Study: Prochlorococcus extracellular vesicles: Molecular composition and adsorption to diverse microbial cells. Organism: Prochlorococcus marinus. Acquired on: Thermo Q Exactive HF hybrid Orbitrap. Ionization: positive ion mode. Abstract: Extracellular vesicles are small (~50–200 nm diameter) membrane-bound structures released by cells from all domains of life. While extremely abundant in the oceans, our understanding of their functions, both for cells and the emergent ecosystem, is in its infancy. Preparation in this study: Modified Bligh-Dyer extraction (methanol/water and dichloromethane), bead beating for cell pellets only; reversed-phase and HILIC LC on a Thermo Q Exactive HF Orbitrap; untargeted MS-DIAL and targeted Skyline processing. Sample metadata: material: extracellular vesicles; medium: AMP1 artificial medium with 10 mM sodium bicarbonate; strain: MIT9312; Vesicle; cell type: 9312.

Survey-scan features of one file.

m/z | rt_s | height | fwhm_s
113.046 | 566 | 4.0e4 | 26
155.093 | 567 | 4.4e4 | 9
85.077 | 568 | 3.7e5 | 6
213.094 | 568 | 9.7e4 | 38
422.547 | 570 | 6.6e4 | 4
714.029 | 571 | 8.5e4 | 8
89.071 | 571 | 4.1e4 | 6
121.053 | 573 | 3.9e4 | 16
124.087 | 574 | 3.7e5 | 19
153.139 | 574 | 4.6e4 | 4
160.076 | 575 | 1.2e5 | 18
171.185 | 575 | 5.6e4 | 18
527.556 | 576 | 5.4e4 | 13
91.055 | 577 | 2.3e5 | 18
717.559 | 577 | 4.1e4 | 8
114.559 | 578 | 4.0e5 | 126
470.558 | 578 | 9.0e4 | 7
224.032 | 578 | 5.7e4 | 22
368.546 | 578 | 5.3e4 | 10
196.133 | 579 | 3.8e4 | 7
85.077 | 580 | 3.9e5 | 15
144.081 | 581 | 6.1e4 | 9
146.118 | 581 | 5.8e4 | 9
600.020 | 581 | 4.0e4 | 9
102.128 | 582 | 5.1e5 | 8
185.031 | 582 | 6.1e4 | 24
237.207 | 582 | 4.0e4 | 8
101.071 | 583 | 3.4e5 | 13
115.059 | 583 | 5.8e4 | 8
84.081 | 583 | 3.8e4 | 5
94.547 | 584 | 7.7e4 | 9
87.092 | 584 | 5.2e4 | 7
761.087 | 584 | 3.9e4 | 20
176.093 | 585 | 4.5e4 | 14
446.552 | 585 | 3.9e4 | 13
141.077 | 586 | 4.0e4 | 16
91.030 | 586 | 3.9e4 | 21
475.551 | 587 | 4.7e4 | 16
445.554 | 587 | 3.9e4 | 6
827.060 | 588 | 3.8e4 | 7
157.170 | 589 | 5.6e5 | 16
526.557 | 589 | 9.4e4 | 12
537.166 | 589 | 6.0e4 | 30
601.018 | 590 | 3.9e4 | 15
496.060 | 591 | 5.0e4 | 7
121.975 | 591 | 4.4e4 | 7
201.011 | 591 | 4.2e4 | 8
124.087 | 592 | 3.8e5 | 8
94.546 | 592 | 1.4e5 | 6
390.054 | 592 | 8.6e4 | 16
343.041 | 592 | 7.8e4 | 8
524.560 | 592 | 5.7e4 | 14
159.017 | 592 | 4.7e4 | 5
210.196 | 592 | 4.4e4 | 13
538.162 | 593 | 4.2e4 | 22
216.085 | 593 | 3.9e4 | 5
607.558 | 594 | 4.1e4 | 8
367.547 | 595 | 1.2e5 | 49
415.557 | 595 | 4.7e4 | 5
142.119 | 595 | 4.2e4 | 8
761.026 | 596 | 6.2e4 | 8
611.054 | 597 | 1.7e5 | 66
711.569 | 597 | 1.2e5 | 20
661.061 | 597 | 7.5e4 | 7
182.081 | 597 | 4.9e4 | 10
794.569 | 597 | 4.3e4 | 5
753.099 | 597 | 4.1e4 | 4
190.107 | 598 | 3.3e5 | 15
194.070 | 600 | 5.5e4 | 6
115.059 | 600 | 7.0e4 | 7
550.562 | 601 | 6.5e4 | 32
610.055 | 602 | 1.2e5 | 37
523.561 | 602 | 4.8e4 | 12
180.138 | 603 | 9.0e4 | 11
89.071 | 603 | 4.4e4 | 3
608.557 | 603 | 3.9e4 | 15
88.113 | 604 | 2.5e5 | 15
143.154 | 604 | 2.2e5 | 13
284.047 | 604 | 4.1e4 | 10
420.051 | 604 | 4.0e4 | 19
793.568 | 604 | 3.9e4 | 11
555.555 | 605 | 1.0e5 | 27
548.066 | 605 | 9.7e4 | 50
657.067 | 605 | 4.8e4 | 11
341.044 | 606 | 1.8e5 | 88
113.108 | 606 | 1.8e5 | 4
286.044 | 606 | 5.3e4 | 21
121.076 | 606 | 4.4e4 | 5
107.049 | 606 | 4.1e4 | 5
200.164 | 607 | 1.1e5 | 10
122.097 | 607 | 5.6e4 | 12
587.453 | 607 | 4.6e4 | 7
115.060 | 607 | 4.4e4 | 8
176.071 | 608 | 1.0e5 | 37
208.133 | 609 | 1.5e5 | 11
313.545 | 609 | 9.9e4 | 39
738.571 | 609 | 5.9e4 | 7
663.057 | 609 | 5.2e4 | 8
504.048 | 609 | 5.1e4 | 6
611.185 | 609 | 4.3e4 | 6
